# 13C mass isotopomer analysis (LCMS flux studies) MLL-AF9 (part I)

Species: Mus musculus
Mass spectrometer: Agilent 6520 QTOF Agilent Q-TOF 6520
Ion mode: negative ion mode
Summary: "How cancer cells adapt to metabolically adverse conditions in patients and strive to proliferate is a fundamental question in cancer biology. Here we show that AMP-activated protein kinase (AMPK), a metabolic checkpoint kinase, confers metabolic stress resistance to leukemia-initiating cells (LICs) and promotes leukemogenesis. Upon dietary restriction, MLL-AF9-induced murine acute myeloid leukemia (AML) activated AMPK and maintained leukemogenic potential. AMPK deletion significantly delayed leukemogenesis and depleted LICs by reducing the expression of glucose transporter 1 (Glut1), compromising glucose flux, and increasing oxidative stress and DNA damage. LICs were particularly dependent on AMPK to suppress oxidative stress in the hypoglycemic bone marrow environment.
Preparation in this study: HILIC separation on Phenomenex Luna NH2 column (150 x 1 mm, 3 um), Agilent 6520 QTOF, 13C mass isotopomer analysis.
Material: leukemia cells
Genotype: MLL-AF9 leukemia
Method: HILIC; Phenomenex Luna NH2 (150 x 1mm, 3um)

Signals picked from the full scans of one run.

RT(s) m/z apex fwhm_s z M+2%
649 316.066 1.2e3 18 - -
650 759.428 1.2e3 17 - -
651 859.454 1.9e3 19 - -
652 466.125 1.3e3 14 - -
653 877.445 2.4e3 22 2 -
653 332.912 1.5e3 12 - -
654 859.957 1.6e3 28 2 -
654 261.055 1.6e3 60 - -
654 772.511 1.5e3 27 - -
657 465.150 2.3e3 12 - -
657 878.940 1.3e3 28 - -
657 129.091 1.2e3 43 - -
657 599.239 1.2e3 13 - -
659 246.046 1.6e3 21 - -
663 134.894 3.3e3 208 - -
663 331.102 1.2e3 21 - -
663 386.713 1.2e3 12 - -
664 217.012 1.3e3 8 - -
664 330.079 1.2e3 39 - -
665 582.520 1.2e3 58 1 -
666 272.793 2.2e3 44 - -
666 232.922 1.7e3 42 - -
667 324.761 1.4e3 31 - -
668 94.924 4.4e3 65 - -
668 502.630 2.0e3 23 - -
669 305.022 3.0e3 30 - -
669 208.844 1.7e3 46 - -
670 391.286 1.8e3 47 1 -
670 500.633 1.8e3 35 - -
671 150.885 3.5e3 59 - -
671 328.756 2.5e3 39 - -
671 446.668 1.4e3 42 - -
672 118.969 3.1e3 43 - -
672 380.255 3.0e3 12 1 -
672 260.918 1.7e3 107 - -
672 562.587 1.4e3 36 - -
673 326.758 2.7e3 45 - -
673 444.673 2.2e3 42 - -
673 162.041 1.2e3 10 - -
673 212.838 1.2e3 50 - -
674 152.882 3.8e3 71 - -
674 332.915 2.1e3 108 - -
674 314.901 1.6e3 52 - -
674 369.241 1.3e3 42 - -
675 280.978 1.3e3 36 - -
676 504.628 1.6e3 36 - -
676 154.879 1.5e3 36 - -
677 210.841 2.1e3 46 - -
677 560.589 1.7e3 35 - -
677 387.027 1.4e3 29 - -
677 362.976 1.2e3 29 - -
678 142.019 2.9e3 44 - -
678 223.020 2.6e3 41 - -
678 558.592 1.4e3 31 - -
679 152.028 5.5e3 29 - -
679 387.024 1.3e3 12 - -
679 161.055 1.2e3 12 - -
679 384.717 1.2e3 42 - -
680 442.674 1.9e3 44 - -
680 329.922 1.2e3 64 - -
681 330.918 4.6e3 114 1 -
681 334.127 2.5e3 13 - -
681 326.034 1.3e3 28 - -
682 165.039 4.6e3 10 - -
682 257.923 3.3e3 122 - -
682 267.069 1.5e3 8 - -
682 820.587 1.4e3 22 - -
683 249.033 4.6e3 5 - -
683 502.633 1.5e3 20 - -
683 121.029 1.4e3 128 - -
685 276.932 2.0e3 91 - -
687 250.037 1.9e3 11 - -
688 796.527 2.2e3 46 - -
690 305.015 2.4e3 5 - -
690 171.006 1.9e3 9 - -
691 303.001 3.2e3 9 - -
691 792.572 2.5e3 156 - -
691 327.036 2.5e3 11 - -
691 152.995 1.2e3 11 - -
692 191.067 2.8e3 10 - -
693 818.590 5.2e3 177 - -
693 233.077 3.1e3 9 - -
694 179.054 3.2e3 10 - -
694 232.092 1.3e3 8 - -
695 299.023 5.0e3 10 1 -
695 298.029 1.4e3 10 - -
696 669.457 2.0e3 12 1 -
697 177.035 1.3e3 10 - -
698 152.937 2.3e3 75 - -
698 273.145 1.2e3 9 - -
699 176.982 2.8e3 45 - -
699 445.135 1.4e3 4 - -
700 210.930 1.8e3 12 - -
701 252.052 1.5e3 9 - -
701 433.188 1.3e3 8 - -
703 804.565 1.8e3 14 - -
704 217.007 1.5e3 11 - -
704 378.239 1.2e3 14 - -
707 170.045 1.3e3 8 - -
708 772.517 1.3e3 8 - -
710 411.126 2.1e3 9 - -
712 331.103 1.3e3 34 - -
712 997.017 1.2e3 32 - -
713 299.023 2.4e3 12 - -
714 445.133 1.7e3 60 - -
714 1066.323 1.6e3 17 - -
714 613.395 1.2e3 11 - -
715 328.062 3.1e3 6 - -
715 391.287 1.8e3 61 - -
717 312.907 3.4e3 106 - -
717 821.570 1.3e3 9 - -
717 828.607 1.2e3 41 - -
718 261.055 1.6e3 47 - -
719 249.032 4.9e3 18 1 -
719 507.204 1.7e3 12 1 -
720 772.505 1.2e3 43 - -
721 288.066 1.4e3 51 - -
724 314.904 1.6e3 68 - -
724 585.363 1.6e3 11 1 -
725 324.091 2.7e3 9 - -
726 369.237 1.3e3 8 - -
728 289.060 1.8e3 43 - -
729 151.026 2.7e3 18 - -
729 327.030 2.4e3 9 - -
731 268.078 1.4e3 8 - -
732 819.593 2.8e3 154 - -
732 197.806 2.7e3 76 - -
732 271.098 1.8e3 75 - -
732 285.097 1.7e3 28 - -
732 243.060 1.6e3 10 - -
732 772.516 1.3e3 8 - -
733 327.033 2.6e3 18 - -
733 271.156 2.5e3 154 - -
733 852.505 1.5e3 70 - -
733 137.033 1.3e3 9 - -
733 760.509 1.2e3 26 - -
734 821.585 1.3e3 7 - -
734 121.029 1.2e3 32 - -
735 113.023 1.3e3 11 - -
735 849.646 1.2e3 67 - -
735 423.096 1.2e3 8 - -
736 249.032 5.0e3 9 - -
736 286.909 1.7e3 19 - -
737 160.841 2.3e3 99 - -
737 195.809 1.9e3 181 - -
738 336.896 1.5e3 47 - -
739 804.565 1.6e3 49 - -
740 871.690 1.5e3 35 - -
740 745.557 1.2e3 19 - -
742 465.145 2.0e3 8 - -
743 124.014 4.9e3 8 - -
744 529.170 1.6e3 22 - -
746 640.277 2.0e3 158 - -
746 674.197 1.7e3 93 - -
746 770.532 1.4e3 97 - -
747 796.544 3.3e3 140 1 -
747 326.034 1.5e3 30 - -
747 289.056 1.4e3 7 - -
747 579.080 1.2e3 35 - -
748 274.140 3.5e3 11 - -
748 162.838 2.2e3 88 - -
749 401.047 1.3e3 62 - -
750 331.102 2.0e3 37 - -
750 195.035 1.7e3 15 - -
750 152.937 1.3e3 30 - -
751 330.081 1.4e3 11 - -
751 390.125 1.2e3 20 - -
752 249.029 5.1e3 13 - -
753 208.933 5.7e3 64 - -
754 345.087 3.7e3 9 - -
754 210.931 3.1e3 48 - -
754 327.031 2.7e3 25 - -
754 347.088 1.7e3 44 - -
754 388.130 1.7e3 26 - -
754 1049.594 1.4e3 9 2 -
755 672.223 1.2e3 28 - -
755 401.046 1.2e3 10 - -
756 209.080 2.1e3 43 - -
756 286.911 2.0e3 21 - -
757 232.923 5.7e3 28 1 -
757 795.549 3.6e3 147 - -
757 820.577 2.3e3 121 - -
757 821.570 1.7e3 80 - -
757 271.100 1.4e3 20 - -
758 274.051 2.7e3 88 1 46
758 231.062 2.5e3 16 1 -
758 465.144 1.8e3 7 - -
758 389.119 1.7e3 46 - -
758 211.077 1.4e3 35 - -
758 871.681 1.2e3 14 - -
758 329.094 1.2e3 5 - -
759 470.253 1.3e3 19 - -
762 386.080 1.2e3 9 - -
762 117.009 1.2e3 12 - -
762 271.926 1.2e3 8 - -
763 213.967 3.0e3 8 - -
763 891.607 2.1e3 9 1 32
763 269.928 1.6e3 8 - -
763 486.031 1.5e3 5 - -
763 464.050 1.3e3 5 - -
